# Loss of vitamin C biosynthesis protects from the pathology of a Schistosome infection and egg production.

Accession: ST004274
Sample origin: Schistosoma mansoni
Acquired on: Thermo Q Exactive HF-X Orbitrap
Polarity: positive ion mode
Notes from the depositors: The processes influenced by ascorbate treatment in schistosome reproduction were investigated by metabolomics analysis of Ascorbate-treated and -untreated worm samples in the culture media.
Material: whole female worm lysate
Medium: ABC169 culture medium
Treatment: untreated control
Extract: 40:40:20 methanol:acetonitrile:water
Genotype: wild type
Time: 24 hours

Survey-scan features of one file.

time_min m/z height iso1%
7.84 133.032 2.1e5 -
7.84 572.271 2.1e5 -
7.84 402.142 1.9e5 -
7.84 118.110 1.5e5 -
7.84 309.087 1.5e5 -
7.84 347.949 1.5e5 -
7.84 118.063 1.4e5 -
7.84 403.181 1.4e5 -
7.86 186.077 2.3e5 -
7.86 98.060 2.1e5 -
7.86 154.044 2.1e5 -
7.86 469.068 2.0e5 -
7.86 252.144 1.4e5 -
7.86 116.047 1.2e5 -
7.86 783.570 9.5e4 -
7.88 950.930 7.4e5 -
7.88 950.709 5.8e5 87
7.88 118.061 4.3e5 -
7.88 124.058 4.1e5 -
7.88 233.112 3.2e5 -
7.88 204.994 2.3e5 -
7.88 356.144 1.8e5 -
7.88 117.066 1.4e5 -
7.88 618.315 1.3e5 -
7.88 768.086 1.3e5 -
7.88 994.621 1.2e5 -
7.88 186.034 1.1e5 -
7.88 383.217 1.0e5 -
7.90 358.207 3.3e5 -
7.90 757.226 1.1e5 -
7.90 456.199 9.7e4 -
7.92 261.144 2.2e5 -
7.92 126.102 1.5e5 -
7.94 227.113 2.0e6 10
7.94 276.166 1.2e6 -
7.94 741.252 2.2e5 -
7.94 162.021 2.0e5 -
7.94 212.103 1.9e5 -
7.94 1002.397 1.7e5 -
7.94 458.346 1.3e5 -
7.94 172.152 1.1e5 -
7.96 176.091 2.3e6 8
7.96 212.089 3.2e5 -
7.96 260.026 2.9e5 -
7.96 276.000 2.5e5 -
7.96 320.036 2.4e5 -
7.96 212.037 2.2e5 -
7.96 895.356 2.0e5 -
7.96 994.391 1.6e5 -
7.96 263.073 1.6e5 -
7.96 808.581 1.3e5 -
7.96 149.057 1.1e5 -
7.98 88.039 2.5e6 -
7.98 238.044 2.1e6 -
7.98 131.117 1.1e6 -
7.98 214.090 1.0e6 -
7.98 254.018 6.2e5 -
7.98 148.065 5.1e5 -
7.98 198.052 4.6e5 -
7.98 148.028 3.8e5 -
7.98 195.002 3.6e5 -
7.98 472.163 2.9e5 -
7.98 214.099 2.2e5 -
7.98 475.279 2.2e5 -
7.98 393.160 2.0e5 -
7.98 415.143 1.9e5 -
7.98 405.188 1.9e5 -
7.98 308.076 1.8e5 -
7.98 90.057 1.6e5 -
7.98 496.213 1.5e5 -
7.98 192.024 1.5e5 -
7.99 951.264 4.1e5 -
7.99 431.117 3.5e5 -
7.99 106.070 2.9e5 -
7.99 175.107 2.1e5 -
7.99 204.134 1.8e5 -
7.99 328.110 1.6e5 -
7.99 106.030 1.5e5 -
7.99 488.137 1.1e5 -
7.99 82.052 1.1e5 -
7.99 158.081 1.0e5 -
8.01 248.160 1.4e6 9
8.01 212.152 2.0e5 -
8.01 194.084 1.9e5 -
8.01 120.080 1.7e5 -
8.01 127.086 1.4e5 -
8.01 414.320 1.4e5 -
8.01 273.051 1.2e5 -
8.01 168.068 1.1e5 -
8.01 698.254 1.1e5 -
8.03 950.823 5.6e5 -
8.03 222.028 5.4e5 -
8.03 198.084 2.4e5 -
8.03 214.058 2.2e5 -
8.03 452.224 1.9e5 -
8.03 184.061 1.9e5 -
8.03 895.660 1.1e5 -
8.05 184.068 1.1e6 -
8.05 184.077 8.9e5 -
8.05 184.079 5.3e5 -
8.05 184.088 2.6e5 -
8.05 463.146 2.2e5 -
8.05 144.065 2.2e5 -
8.05 97.039 1.8e5 -
8.05 198.076 1.2e5 -
8.07 367.138 7.9e5 -
8.07 950.598 2.9e5 -
8.07 951.375 2.7e5 -
8.07 241.079 2.7e5 -
8.07 347.947 1.8e5 -
8.07 173.092 1.5e5 -
8.07 333.168 9.7e4 -
8.09 134.044 2.1e6 -
8.09 86.096 1.5e6 -
8.09 559.156 1.4e6 17
8.09 426.046 1.2e6 -
8.09 206.055 1.2e6 -
8.09 124.999 8.0e5 -
8.09 98.984 4.8e5 -
8.09 202.070 4.4e5 -
8.09 637.133 3.0e5 -
8.09 70.066 2.8e5 -
8.09 553.116 2.4e5 -
8.09 100.112 1.4e5 -
8.09 513.137 1.4e5 -
8.09 142.086 1.4e5 -
8.11 370.051 2.1e6 10
8.11 298.100 1.9e6 13
8.11 531.135 7.6e5 23
8.11 201.087 6.3e5 -
8.11 272.171 5.7e5 -
8.11 386.025 4.9e5 -
8.11 951.152 4.9e5 -
8.11 113.071 4.0e5 -
8.11 349.066 3.4e5 -
8.11 395.160 3.0e5 -
8.11 392.033 2.9e5 -
8.11 340.027 2.6e5 -
8.11 695.131 2.3e5 -
8.11 591.101 2.2e5 -
8.11 263.049 2.1e5 -
8.11 452.042 1.8e5 -
8.11 87.017 1.3e5 -
8.11 228.231 1.1e5 -
8.11 252.107 1.0e5 -
8.13 246.155 1.4e6 9
8.13 314.074 1.1e6 15
8.13 184.119 7.8e5 -
8.13 717.114 2.9e5 -
8.13 994.730 2.8e5 -
8.13 666.130 2.7e5 -
8.13 184.081 2.4e5 -
8.13 184.091 1.9e5 -
8.13 87.016 1.8e5 -
8.13 163.061 1.8e5 -
8.13 116.094 1.2e5 -
8.13 125.107 1.1e5 -
8.13 116.107 1.1e5 -
8.13 158.165 1.0e5 -
8.15 205.081 5.9e5 -
8.15 331.110 3.7e5 -
8.15 366.108 3.5e5 -
8.15 309.128 3.4e5 -
8.15 895.258 2.8e5 -
8.15 156.065 2.4e5 -
8.15 994.949 2.3e5 -
8.15 130.086 2.0e5 -
8.15 291.063 2.0e5 -
8.15 408.007 1.6e5 -
8.15 420.161 1.2e5 -
8.15 406.127 1.1e5 -
8.17 360.149 1.2e6 13
8.17 244.165 6.0e5 -
8.17 519.177 3.2e5 -
8.17 994.507 3.0e5 -
8.17 230.139 2.9e5 -
8.17 175.071 2.8e5 -
8.17 259.092 2.5e5 -
8.17 456.199 1.8e5 -
8.17 419.314 1.6e5 -
8.17 810.599 1.6e5 -
8.17 167.081 1.6e5 -
8.17 290.080 1.5e5 -
8.17 372.100 1.3e5 -
8.17 77.022 1.3e5 -
8.17 257.053 1.3e5 -
8.17 201.123 1.1e5 -
8.18 179.048 6.7e5 -
8.18 233.058 4.5e5 -
8.18 472.250 4.3e5 -
8.18 162.022 2.9e5 -
8.18 77.021 2.5e5 -
8.18 221.084 1.9e5 -
8.18 76.021 1.8e5 -
8.18 206.991 1.8e5 -
8.18 309.088 1.7e5 -
8.18 142.032 1.7e5 -
8.18 504.178 1.6e5 -
8.18 490.175 1.6e5 -
8.20 425.042 5.5e5 -
8.20 100.021 4.5e5 -
8.20 328.111 2.8e5 -
8.20 258.144 2.4e5 -
8.20 423.164 2.2e5 -
8.20 347.085 2.1e5 -
8.20 126.102 1.9e5 -
8.20 698.254 8.5e4 -
8.20 228.195 8.1e4 -
8.22 308.101 6.6e5 -
8.22 306.128 6.0e5 -
8.22 352.054 5.3e5 -
8.22 412.112 2.9e5 -
8.22 374.036 2.8e5 -
8.22 245.059 2.2e5 -
8.22 473.234 1.9e5 -
8.22 131.033 1.8e5 -
8.22 344.084 1.7e5 -
8.22 213.123 1.6e5 -
8.22 810.131 1.3e5 -
8.22 77.868 1.2e5 -
8.22 107.060 1.1e5 -
8.24 381.078 1.6e6 13
8.24 85.028 7.0e5 -
8.24 368.028 3.6e5 -
8.24 146.980 3.5e5 -
8.24 301.186 2.9e5 -
8.24 329.192 2.8e5 -
8.24 307.989 2.6e5 -
8.24 335.063 2.5e5 -
8.24 147.587 1.7e5 -
8.24 248.059 1.2e5 -
8.26 192.024 4.7e5 -
8.26 84.046 2.9e5 -
8.26 390.009 2.0e5 -
8.26 74.097 1.8e5 -
8.26 84.059 1.5e5 -
8.26 895.454 1.4e5 -
8.28 249.107 6.2e5 -
8.28 950.930 3.7e5 -
8.28 274.102 1.4e5 -
8.28 227.102 1.4e5 -
8.28 576.190 1.3e5 -
8.28 155.081 1.0e5 -
8.30 950.816 3.7e5 -
8.30 994.618 2.2e5 -
8.30 252.048 2.2e5 -
8.30 118.083 2.0e5 -
8.30 207.998 1.8e5 -
8.30 212.089 1.8e5 -
8.30 286.150 1.7e5 -
8.30 951.263 1.6e5 -
8.30 124.039 1.5e5 -
8.30 168.068 9.3e4 -
8.30 112.075 8.1e4 -
8.32 303.176 7.2e5 -
8.32 78.956 1.2e5 -
8.32 212.153 1.1e5 -
8.34 87.055 8.0e4 -
8.36 707.824 1.6e5 87
8.36 347.166 1.2e5 -
8.36 136.075 9.4e4 -
8.36 158.154 7.4e4 -
8.37 262.150 1.0e6 -
8.37 88.039 8.5e5 -
8.37 289.161 3.2e5 -
8.37 178.008 2.9e5 -
8.37 331.095 2.6e5 -
8.37 74.024 2.1e5 -
8.37 994.841 1.6e5 -
8.37 533.077 1.4e5 -
8.37 264.039 1.1e5 -
8.37 128.953 1.1e5 -
8.37 228.195 8.8e4 -
8.37 189.073 8.1e4 -
8.37 994.725 7.7e4 -
8.37 310.200 7.4e4 -
8.37 166.051 5.4e4 -
8.39 250.093 2.0e6 -
8.39 511.094 6.4e5 19
8.39 731.362 3.9e5 39
8.39 212.087 3.8e5 -
8.39 527.068 1.7e5 -
8.39 378.070 1.3e5 -
8.39 199.043 1.3e5 -
8.39 372.187 1.0e5 -
8.39 94.065 1.0e5 -
8.39 593.087 9.3e4 -
8.39 245.076 9.3e4 -
8.39 254.076 9.2e4 -
8.39 360.059 8.2e4 -
8.41 72.081 7.0e5 -
8.41 328.124 3.4e5 -
8.41 112.050 2.0e5 -
8.41 90.075 1.4e5 -
8.41 193.982 1.2e5 -
8.41 90.093 1.2e5 -
8.41 111.044 9.1e4 -
8.41 81.070 6.5e4 -
8.41 199.990 5.2e4 -
8.43 91.094 5.6e5 -
8.43 273.118 4.4e5 -
8.45 201.086 4.2e5 -
8.45 195.122 1.1e5 -
8.45 144.927 8.7e4 -
8.45 216.122 8.5e4 -
8.47 275.134 1.6e5 -
8.47 446.120 1.2e5 -
8.47 270.147 1.1e5 -
8.47 206.077 8.5e4 -
8.47 121.065 7.2e4 -
8.49 205.081 1.1e6 8
8.49 353.025 1.3e5 -
8.49 333.168 1.1e5 -
8.49 248.058 1.0e5 -
8.49 129.102 7.7e4 -
8.49 383.216 7.5e4 -
8.51 331.044 9.7e5 -
8.51 731.863 3.9e5 -
8.51 401.139 3.6e5 -
8.51 227.063 2.0e5 -
8.51 72.081 1.9e5 -
8.51 372.070 1.8e5 -
8.51 312.176 1.4e5 -
8.51 125.107 1.4e5 -
8.51 963.367 1.2e5 -
8.51 963.268 1.0e5 -
8.53 178.122 8.5e4 -
8.53 173.092 5.3e4 -
8.55 275.170 1.4e6 12
8.55 234.144 1.1e6 11
8.55 285.118 5.7e5 13
8.55 261.155 5.3e5 -
8.55 263.012 4.8e5 -
8.55 875.698 1.8e5 -
8.55 158.165 1.8e5 -
8.55 123.084 1.8e5 -
8.55 742.353 1.1e5 96
8.55 111.091 1.0e5 -
8.55 156.963 9.7e4 -
8.55 301.150 9.2e4 -
8.55 117.102 8.0e4 -
8.57 219.097 1.6e6 8
8.57 271.103 5.2e5 -
8.57 278.986 3.6e5 -
8.57 241.079 2.6e5 -
8.57 358.134 2.5e5 -
8.57 347.228 2.0e5 -
8.57 257.052 1.8e5 -
8.57 951.262 1.5e5 -
8.57 287.063 1.5e5 -
8.57 730.235 1.5e5 -
8.57 169.058 1.1e5 -
8.57 156.065 1.1e5 -
8.57 510.159 1.0e5 -
8.57 331.075 9.5e4 -
8.57 80.948 5.5e4 -
8.58 249.107 1.2e6 -
8.58 298.096 4.6e5 12
8.58 271.089 2.4e5 -
8.58 293.097 2.2e5 -
8.58 231.097 2.1e5 -
8.58 93.045 2.0e5 -
8.58 251.096 1.7e5 -
8.58 405.198 1.5e5 -
8.58 398.152 1.2e5 -
8.58 399.160 1.1e5 -
8.58 305.164 1.1e5 -
8.58 698.251 1.0e5 -
8.58 131.053 9.3e4 -
8.58 264.089 7.3e4 -
8.60 290.145 1.0e6 -
8.60 319.160 3.8e5 -
8.60 284.170 3.2e5 -
8.60 156.080 2.3e5 -
8.60 390.104 2.0e5 -
8.60 156.073 2.0e5 -
8.60 263.060 1.8e5 -
8.60 142.026 1.6e5 -
8.60 261.087 1.6e5 -
8.60 406.077 1.4e5 -
8.60 494.137 1.3e5 -
8.60 510.112 1.2e5 -
8.60 218.124 1.1e5 -
8.60 331.053 1.1e5 -
8.60 116.107 9.2e4 -
8.60 357.079 9.1e4 -
8.60 172.152 8.9e4 -
8.60 229.022 8.7e4 -
8.60 410.211 8.6e4 -
8.60 715.051 7.5e4 -
8.62 383.115 2.5e6 -
8.62 391.100 6.8e5 -
8.62 84.081 6.6e5 -
8.62 527.156 3.5e5 -
8.62 144.047 2.3e5 -
8.62 472.156 2.2e5 -
8.62 369.125 2.1e5 -
8.62 324.044 1.8e5 -
8.62 320.064 1.5e5 -
8.62 895.255 1.3e5 -
